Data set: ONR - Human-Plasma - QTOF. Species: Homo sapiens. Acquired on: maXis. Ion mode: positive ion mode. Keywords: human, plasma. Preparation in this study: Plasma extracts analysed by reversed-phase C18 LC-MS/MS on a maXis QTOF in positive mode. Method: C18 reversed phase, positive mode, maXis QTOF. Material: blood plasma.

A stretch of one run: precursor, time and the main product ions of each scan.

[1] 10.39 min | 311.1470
<peaks>
90.055 | 66
123.042 | 49
132.105 | 47
181.084 | 70
309.133 | 100
</peaks>

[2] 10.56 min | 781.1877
<peaks>
223.063 | 3
281.053 | 3
285.011 | 2
299.064 | 4
301.064 | 2
355.070 | 8
356.070 | 5
357.068 | 8
359.031 | 3
360.033 | 2
361.026 | 2
371.106 | 2
373.096 | 2
781.186 | 100
</peaks>

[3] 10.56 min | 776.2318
<peaks>
223.064 | 28
281.052 | 17
285.009 | 20
299.063 | 44
341.016 | 13
355.070 | 100
356.071 | 37
357.070 | 17
359.029 | 28
371.102 | 37
372.102 | 14
429.087 | 26
430.090 | 12
445.121 | 10
</peaks>

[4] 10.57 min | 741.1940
<peaks>
147.065 | 26
149.045 | 71
167.056 | 35
221.085 | 22
225.042 | 32
239.096 | 42
281.052 | 86
299.062 | 100
300.064 | 30
341.017 | 41
355.070 | 31
359.028 | 62
360.028 | 31
415.034 | 31
</peaks>

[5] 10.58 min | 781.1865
<peaks>
225.048 | 3
281.051 | 3
285.011 | 3
299.064 | 3
343.015 | 2
355.070 | 10
356.071 | 7
357.067 | 6
359.031 | 3
361.022 | 3
371.102 | 3
373.101 | 4
429.092 | 4
781.187 | 100
</peaks>

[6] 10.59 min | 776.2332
<peaks>
223.064 | 21
266.999 | 11
281.051 | 21
285.012 | 19
299.063 | 34
341.018 | 26
355.071 | 100
356.071 | 31
357.066 | 22
359.028 | 31
371.102 | 24
429.087 | 24
430.086 | 15
445.120 | 10
</peaks>

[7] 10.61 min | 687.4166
<peaks>
123.040 | 4
181.081 | 4
184.888 | 4
190.905 | 7
227.086 | 3
339.149 | 4
357.157 | 7
367.178 | 5
461.233 | 4
684.445 | 5
685.433 | 28
685.527 | 4
685.565 | 6
687.415 | 100
</peaks>

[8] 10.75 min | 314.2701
<peaks>
90.055 | 33
123.040 | 8
132.101 | 6
312.364 | 100
</peaks>

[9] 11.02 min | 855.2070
<peaks>
223.065 | 12
224.062 | 7
299.064 | 17
341.017 | 8
355.071 | 34
356.072 | 28
357.068 | 25
358.066 | 11
359.027 | 10
372.103 | 8
373.097 | 8
429.088 | 7
431.085 | 8
855.204 | 100
</peaks>

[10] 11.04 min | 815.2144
<peaks>
147.065 | 16
149.046 | 22
221.087 | 33
239.094 | 26
281.051 | 20
285.009 | 19
299.064 | 56
300.065 | 16
341.017 | 18
355.071 | 100
356.069 | 35
357.069 | 29
359.030 | 23
415.038 | 16
</peaks>

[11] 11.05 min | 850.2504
<peaks>
223.063 | 24
281.049 | 14
285.009 | 19
299.062 | 37
341.018 | 18
355.070 | 100
356.071 | 36
357.071 | 19
359.029 | 34
360.028 | 9
371.099 | 32
372.103 | 13
429.088 | 27
445.120 | 10
</peaks>

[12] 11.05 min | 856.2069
<peaks>
223.063 | 7
285.011 | 5
299.059 | 7
355.069 | 15
356.072 | 15
357.065 | 18
358.069 | 6
359.026 | 8
361.023 | 5
373.101 | 8
430.089 | 5
431.090 | 6
853.581 | 5
856.205 | 100
</peaks>

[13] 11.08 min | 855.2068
<peaks>
181.081 | 10
190.902 | 14
299.058 | 19
300.064 | 25
355.069 | 39
356.070 | 36
357.068 | 19
360.028 | 13
371.103 | 12
372.102 | 16
373.101 | 13
431.087 | 9
853.602 | 9
855.211 | 100
</peaks>

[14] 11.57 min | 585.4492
<peaks>
123.043 | 10
181.085 | 4
197.079 | 5
209.078 | 5
211.093 | 4
255.127 | 4
385.184 | 4
529.384 | 5
582.399 | 6
582.904 | 7
583.398 | 19
583.483 | 5
583.894 | 9
585.448 | 100
</peaks>

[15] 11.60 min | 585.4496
<peaks>
80.950 | 10
181.083 | 11
223.091 | 7
237.110 | 13
267.119 | 11
295.152 | 6
357.148 | 9
529.394 | 8
582.395 | 15
582.904 | 18
583.269 | 7
583.394 | 48
583.899 | 13
585.448 | 100
</peaks>

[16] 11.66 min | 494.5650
<peaks>
123.044 | 9
193.085 | 8
209.075 | 6
223.094 | 5
235.133 | 5
237.109 | 6
270.317 | 5
318.789 | 5
357.149 | 5
365.152 | 5
371.162 | 7
433.224 | 4
491.299 | 5
494.567 | 100
</peaks>

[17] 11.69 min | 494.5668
<peaks>
80.950 | 4
90.977 | 6
121.063 | 4
123.041 | 8
179.068 | 6
181.081 | 4
209.078 | 7
221.120 | 4
251.089 | 4
270.316 | 6
293.135 | 4
371.163 | 7
491.325 | 4
494.568 | 100
</peaks>

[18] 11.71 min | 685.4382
<peaks>
123.042 | 8
235.136 | 5
251.128 | 7
253.108 | 8
271.119 | 6
283.266 | 8
293.137 | 6
323.143 | 6
327.142 | 6
371.162 | 5
683.355 | 7
683.432 | 15
683.546 | 5
685.436 | 100
</peaks>

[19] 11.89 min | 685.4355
<peaks>
685.435 | 100
</peaks>

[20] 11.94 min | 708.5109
<peaks>
439.199 | 11
495.265 | 67
496.266 | 18
551.327 | 100
552.333 | 36
607.391 | 53
608.397 | 38
609.395 | 9
663.454 | 48
664.457 | 32
665.453 | 11
705.463 | 9
705.518 | 14
706.506 | 15
</peaks>

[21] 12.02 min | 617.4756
<peaks>
80.948 | 4
195.098 | 7
217.104 | 6
223.095 | 5
251.128 | 5
329.158 | 5
455.985 | 8
475.991 | 8
477.990 | 9
540.009 | 17
559.518 | 100
560.523 | 37
561.531 | 7
615.578 | 85
</peaks>

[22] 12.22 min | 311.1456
<peaks>
123.040 | 41
161.132 | 43
179.070 | 83
181.080 | 80
237.109 | 100
279.118 | 40
309.131 | 60
309.164 | 46
</peaks>

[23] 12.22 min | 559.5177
<peaks>
123.043 | 7
158.962 | 4
181.082 | 5
195.096 | 3
209.077 | 4
223.095 | 3
235.133 | 4
255.120 | 3
357.145 | 4
557.292 | 4
557.387 | 7
557.440 | 15
557.497 | 6
559.517 | 100
</peaks>

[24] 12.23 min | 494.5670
<peaks>
90.975 | 4
158.963 | 3
163.075 | 3
165.052 | 3
181.083 | 3
193.085 | 3
197.078 | 3
209.080 | 4
237.109 | 5
251.124 | 3
270.316 | 4
357.150 | 3
371.161 | 13
494.566 | 100
</peaks>

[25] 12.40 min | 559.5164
<peaks>
80.949 | 4
123.042 | 7
158.964 | 6
181.083 | 9
191.068 | 4
216.922 | 5
223.097 | 6
226.949 | 4
251.129 | 5
255.115 | 6
329.158 | 4
557.410 | 8
557.444 | 17
559.519 | 100
</peaks>

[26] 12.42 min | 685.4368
<peaks>
123.041 | 5
137.055 | 8
179.069 | 5
197.077 | 6
205.050 | 4
237.107 | 4
253.138 | 5
269.138 | 4
283.112 | 5
351.181 | 5
371.159 | 7
683.369 | 6
683.434 | 12
685.435 | 100
</peaks>

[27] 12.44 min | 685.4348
<peaks>
103.015 | 4
181.082 | 3
193.081 | 3
195.096 | 3
197.075 | 5
209.082 | 4
253.103 | 5
253.144 | 4
265.140 | 5
337.200 | 3
683.407 | 3
683.452 | 5
683.615 | 3
685.435 | 100
</peaks>

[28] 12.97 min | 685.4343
<peaks>
90.977 | 9
123.042 | 13
209.078 | 5
226.951 | 6
237.108 | 9
255.122 | 7
311.148 | 7
311.301 | 8
329.158 | 6
682.397 | 8
682.915 | 6
683.432 | 18
683.534 | 6
685.434 | 100
</peaks>

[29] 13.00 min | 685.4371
<peaks>
123.041 | 10
158.966 | 7
181.085 | 11
193.083 | 8
211.096 | 6
216.921 | 6
294.938 | 6
295.152 | 7
323.145 | 6
353.161 | 6
381.190 | 7
683.300 | 6
683.429 | 20
685.437 | 100
</peaks>

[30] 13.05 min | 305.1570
<peaks>
80.950 | 3
91.057 | 5
167.996 | 4
212.238 | 8
303.144 | 18
305.156 | 100
</peaks>

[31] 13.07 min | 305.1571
<peaks>
80.948 | 9
91.054 | 4
167.996 | 5
303.141 | 16
305.157 | 100
</peaks>

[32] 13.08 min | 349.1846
<peaks>
80.950 | 4
123.044 | 5
132.988 | 5
235.094 | 6
293.132 | 5
347.169 | 21
349.184 | 100
</peaks>
